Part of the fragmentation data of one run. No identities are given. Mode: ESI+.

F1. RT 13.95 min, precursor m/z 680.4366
|m/z|I(rel)|
|---:|---:|
|437.1859|215|
|439.2012|373|
|455.1994|283|
|493.2509|605|
|494.2530|194|
|495.2620|553|
|511.2599|844|
|512.2606|356|
|549.3155|999|
|550.3098|294|
|551.3325|301|
|567.3201|513|
|568.3327|249|
|605.3765|695|
|606.3823|284|
|623.3808|216|
|661.4361|378|
|662.4382|261|

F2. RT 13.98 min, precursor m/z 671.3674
|m/z|I(rel)|
|---:|---:|
|154.0520|599|
|223.0764|645|
|249.1460|791|
|355.0609|999|
|669.3957|592|

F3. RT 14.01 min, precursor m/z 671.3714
|m/z|I(rel)|
|---:|---:|
|123.0373|689|
|209.0732|999|
|337.1650|822|

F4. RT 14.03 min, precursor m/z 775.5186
|m/z|I(rel)|
|---:|---:|
|109.0266|44|
|135.1173|57|
|185.0437|37|
|239.2356|67|
|261.2181|87|
|313.2758|198|
|314.2566|65|
|314.2773|58|
|335.2794|34|
|342.2799|73|
|421.2867|53|
|497.3097|999|
|498.3166|190|
|499.3116|41|
|519.2930|631|
|520.2050|37|
|520.2912|198|
|521.2911|41|

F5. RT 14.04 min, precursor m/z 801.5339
|m/z|I(rel)|
|---:|---:|
|97.0185|104|
|127.0381|136|
|337.2743|237|
|519.2983|136|
|521.3067|999|
|522.3135|349|
|523.3242|170|

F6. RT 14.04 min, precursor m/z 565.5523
|m/z|I(rel)|
|---:|---:|
|137.0871|35|
|209.0729|47|
|281.2919|158|
|282.2794|769|
|283.2867|147|
|284.2822|61|
|299.3071|129|
|300.3077|55|
|309.3259|181|
|310.3109|999|
|311.3122|157|
|323.1527|34|
|327.3343|77|

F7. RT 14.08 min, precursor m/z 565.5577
|m/z|I(rel)|
|---:|---:|
|281.2971|191|
|282.2789|999|
|283.2827|189|
|299.3034|181|
|300.3083|55|
|309.3244|112|
|310.2516|39|
|310.3104|929|
|311.3114|158|
|312.3159|42|
|327.3352|108|
|565.5621|42|

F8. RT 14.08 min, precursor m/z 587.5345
|m/z|I(rel)|
|---:|---:|
|133.1033|147|
|135.1165|179|
|161.1319|151|
|163.1444|207|
|181.0839|214|
|187.1489|261|
|253.1004|186|
|259.1663|143|
|261.2185|479|
|263.1736|149|
|313.2793|324|
|335.2598|484|
|393.9687|250|
|413.9914|263|
|475.9833|311|
|558.0135|999|

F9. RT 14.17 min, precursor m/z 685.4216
|m/z|I(rel)|
|---:|---:|
|109.1005|235|
|111.0077|235|
|119.0844|310|
|123.0226|244|
|123.1166|247|
|131.0855|224|
|134.9827|279|
|149.1321|264|
|151.1479|313|
|194.0890|233|
|209.0779|434|
|251.1196|230|
|253.0616|227|
|313.2711|640|
|573.4855|999|
|575.5038|666|
|683.4816|238|
|683.5431|692|

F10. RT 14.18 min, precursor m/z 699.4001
|m/z|I(rel)|
|---:|---:|
|119.0818|999|
|130.1559|561|
|193.0870|700|
|353.1541|598|
|576.5023|591|

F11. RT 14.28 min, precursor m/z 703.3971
|m/z|I(rel)|
|---:|---:|
|109.0989|31|
|483.2241|89|
|497.2697|64|
|631.3240|32|
|645.3735|115|
|646.3674|48|
|647.3375|39|
|655.3494|33|
|671.3846|999|
|672.3877|430|
|673.3989|76|
|685.3976|101|
|686.3912|57|
|700.4269|41|
|701.4280|303|

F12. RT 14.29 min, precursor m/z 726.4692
|m/z|I(rel)|
|---:|---:|
|495.2694|109|
|496.2666|52|
|535.2949|120|
|551.3273|143|
|552.3357|178|
|553.3546|49|
|591.3572|257|
|592.3620|99|
|608.3923|98|
|609.3882|50|
|647.3307|54|
|647.4217|999|
|648.4265|353|
|649.4327|71|
|683.4089|77|
|685.4366|804|
|686.4331|398|
|687.4428|46|

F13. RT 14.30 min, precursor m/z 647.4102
|m/z|I(rel)|
|---:|---:|
|347.1376|61|
|367.1088|65|
|403.2094|33|
|423.1748|177|
|424.1742|49|
|479.2350|421|
|480.2350|150|
|535.2963|999|
|536.2975|320|
|537.2995|77|
|591.2922|41|
|591.3600|919|
|592.3610|390|
|593.3658|91|

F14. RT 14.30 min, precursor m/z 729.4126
|m/z|I(rel)|
|---:|---:|
|123.0410|82|
|181.0796|66|
|184.0695|55|
|195.1346|98|
|209.0804|62|
|536.2969|85|
|591.3569|258|
|592.3494|153|
|593.3642|53|
|608.3660|59|
|647.4259|999|
|648.4197|625|
|649.4236|158|
|683.4145|261|
|684.4295|52|
|685.4334|507|
|686.4446|349|
|687.4396|78|

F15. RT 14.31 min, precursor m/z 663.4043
|m/z|I(rel)|
|---:|---:|
|305.0955|46|
|383.1418|81|
|437.1862|47|
|439.2012|516|
|440.2055|130|
|493.2533|49|
|495.2647|999|
|496.2728|360|
|497.2360|54|
|549.3163|54|
|551.3303|556|
|552.3322|225|
|553.3054|53|
|607.3646|324|
|607.3777|335|
|608.3639|170|
|608.3942|169|
|609.3572|56|

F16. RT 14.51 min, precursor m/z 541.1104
|m/z|I(rel)|
|---:|---:|
|123.0403|286|
|147.0517|239|
|167.0484|304|
|168.0605|349|
|237.1101|219|
|256.2587|999|
|257.2621|224|
|283.0497|229|
|283.2600|610|
|284.0495|329|
|284.2865|443|
|301.0586|501|
|302.0556|284|
|311.2953|610|
|312.2885|239|
|312.3080|324|
|335.1835|286|
|343.0075|291|

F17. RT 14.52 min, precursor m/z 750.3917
|m/z|I(rel)|
|---:|---:|
|137.0565|31|
|619.4753|31|
|639.3989|34|
|693.3408|31|
|709.2991|40|
|709.3797|999|
|710.3771|379|
|711.3772|497|
|712.3867|227|

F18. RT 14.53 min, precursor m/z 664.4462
|m/z|I(rel)|
|---:|---:|
|383.1424|111|
|439.2044|368|
|440.2033|46|
|495.2636|999|
|496.2693|328|
|497.2671|45|
|551.3317|312|
|552.3309|212|
|553.3349|48|
|607.3947|209|
|608.4024|65|

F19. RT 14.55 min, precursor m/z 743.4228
|m/z|I(rel)|
|---:|---:|
|84.0392|212|
|137.0587|509|
|138.0663|169|
|223.0931|202|
|267.1195|249|
|285.1627|185|
|568.3340|173|
|569.3073|191|
|647.4168|206|
|683.4166|268|
|702.3953|999|
|703.4025|191|
|741.4665|299|

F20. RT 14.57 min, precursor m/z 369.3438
|m/z|I(rel)|
|---:|---:|
|105.0693|355|
|107.0849|202|
|109.1002|441|
|119.0846|263|
|133.1010|478|
|135.1154|340|
|147.1151|999|
|148.1180|136|
|149.1310|248|
|159.1139|163|
|161.1333|665|
|162.1325|135|
|163.1483|184|
|175.1464|384|
|203.1811|130|
|215.1770|297|
|229.1913|173|
|273.2522|137|

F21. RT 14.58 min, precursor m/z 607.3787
|m/z|I(rel)|
|---:|---:|
|206.2040|39|
|251.0496|52|
|327.0782|73|
|383.1377|277|
|384.1480|90|
|439.2005|524|
|440.2041|119|
|495.2645|999|
|496.2692|263|
|497.2788|75|
|551.3290|245|
|552.3289|75|
|605.3120|42|

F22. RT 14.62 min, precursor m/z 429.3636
|m/z|I(rel)|
|---:|---:|
|137.0951|31|
|149.0928|69|
|163.1115|90|
|164.0833|124|
|165.0896|999|
|166.0934|130|
|175.1124|31|
|177.0898|156|
|191.1035|114|
|201.1267|36|
|205.1216|234|
|219.1369|45|
|233.1524|42|

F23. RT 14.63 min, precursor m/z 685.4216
|m/z|I(rel)|
|---:|---:|
|121.1061|920|
|179.1097|999|
|261.2213|964|
|439.1940|707|
|573.4890|981|
|575.5118|725|

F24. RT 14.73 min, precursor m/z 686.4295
|m/z|I(rel)|
|---:|---:|
|144.9872|40|
|205.0890|47|
|217.0857|40|
|221.1162|44|
|683.5256|40|
|684.6066|53|
|686.4368|999|

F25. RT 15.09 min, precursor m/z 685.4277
|m/z|I(rel)|
|---:|---:|
|123.0404|47|
|253.1047|27|
|279.2119|23|
|311.1441|25|
|685.4346|999|

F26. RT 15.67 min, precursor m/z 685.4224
|m/z|I(rel)|
|---:|---:|
|685.4355|999|

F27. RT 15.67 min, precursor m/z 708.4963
|m/z|I(rel)|
|---:|---:|
|439.2033|198|
|440.2126|49|
|495.1903|34|
|495.2673|988|
|496.2709|229|
|497.2769|61|
|551.3295|999|
|552.3317|338|
|553.3333|86|
|607.3921|856|
|608.3371|43|
|608.3941|301|
|609.3926|105|
|663.4547|475|
|664.4626|246|
|665.4565|42|

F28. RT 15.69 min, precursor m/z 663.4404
|m/z|I(rel)|
|---:|---:|
|383.1420|72|
|384.1461|31|
|439.2057|391|
|440.2067|73|
|495.2682|999|
|496.2726|286|
|497.2789|35|
|551.3280|486|
|552.3343|183|
|553.3344|50|
|607.3945|208|
|608.3972|63|
|663.4442|40|

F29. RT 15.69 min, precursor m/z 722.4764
|m/z|I(rel)|
|---:|---:|
|439.2088|46|
|495.2672|234|
|496.2725|61|
|551.3304|218|
|552.3290|39|
|607.3928|132|
|608.3967|96|
|663.4560|87|
|664.4591|56|
|685.4410|999|
|686.4432|33|

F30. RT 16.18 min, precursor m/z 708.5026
|m/z|I(rel)|
|---:|---:|
|134.9803|40|
|181.0813|51|
|193.0782|48|
|383.1475|34|
|439.2118|174|
|495.1860|32|
|495.2665|999|
|496.2674|194|
|497.2722|82|
|551.3271|854|
|552.3319|408|
|553.3333|90|
|607.3923|825|
|608.3940|286|
|609.4026|59|
|663.4525|449|
|664.4610|107|
|665.4657|47|

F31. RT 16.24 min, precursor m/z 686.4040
|m/z|I(rel)|
|---:|---:|
|137.0546|862|
|137.0800|764|
|351.1817|999|

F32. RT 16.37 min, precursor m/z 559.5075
|m/z|I(rel)|
|---:|---:|
|140.0594|963|
|237.1061|975|
|239.0815|999|
|557.4351|999|

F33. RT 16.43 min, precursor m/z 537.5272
|m/z|I(rel)|
|---:|---:|
|256.2609|77|
|281.2905|123|
|282.2340|37|
|282.2793|999|
|283.2821|228|
|284.2868|45|
|299.3098|141|
|311.3036|45|

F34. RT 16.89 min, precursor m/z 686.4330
|m/z|I(rel)|
|---:|---:|
|179.0974|38|
|237.1063|57|
|314.1446|37|
|686.4401|999|

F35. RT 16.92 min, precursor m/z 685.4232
|m/z|I(rel)|
|---:|---:|
|123.0399|421|
|132.9860|494|
|137.0616|682|
|197.0746|999|
|253.1402|401|
|283.1135|551|

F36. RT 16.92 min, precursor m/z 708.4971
|m/z|I(rel)|
|---:|---:|
|134.9810|61|
|255.1130|62|
|273.0881|60|
|383.1474|55|
|439.2020|228|
|495.2636|950|
|496.2704|395|
|551.2437|52|
|551.3304|999|
|552.3243|276|
|553.3430|81|
|595.4755|63|
|607.3936|662|
|608.3942|369|
|609.4092|76|
|663.4532|301|
|664.4582|167|
|665.4524|66|

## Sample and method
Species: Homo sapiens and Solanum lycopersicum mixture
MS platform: maXis
This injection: extract: 70/30 methanol/water, SPE Oasis HLB; material: mixture of human serum (NIST SRM 1950), human fecal extracts and tomato seedling extract; serum percent: 75
Study: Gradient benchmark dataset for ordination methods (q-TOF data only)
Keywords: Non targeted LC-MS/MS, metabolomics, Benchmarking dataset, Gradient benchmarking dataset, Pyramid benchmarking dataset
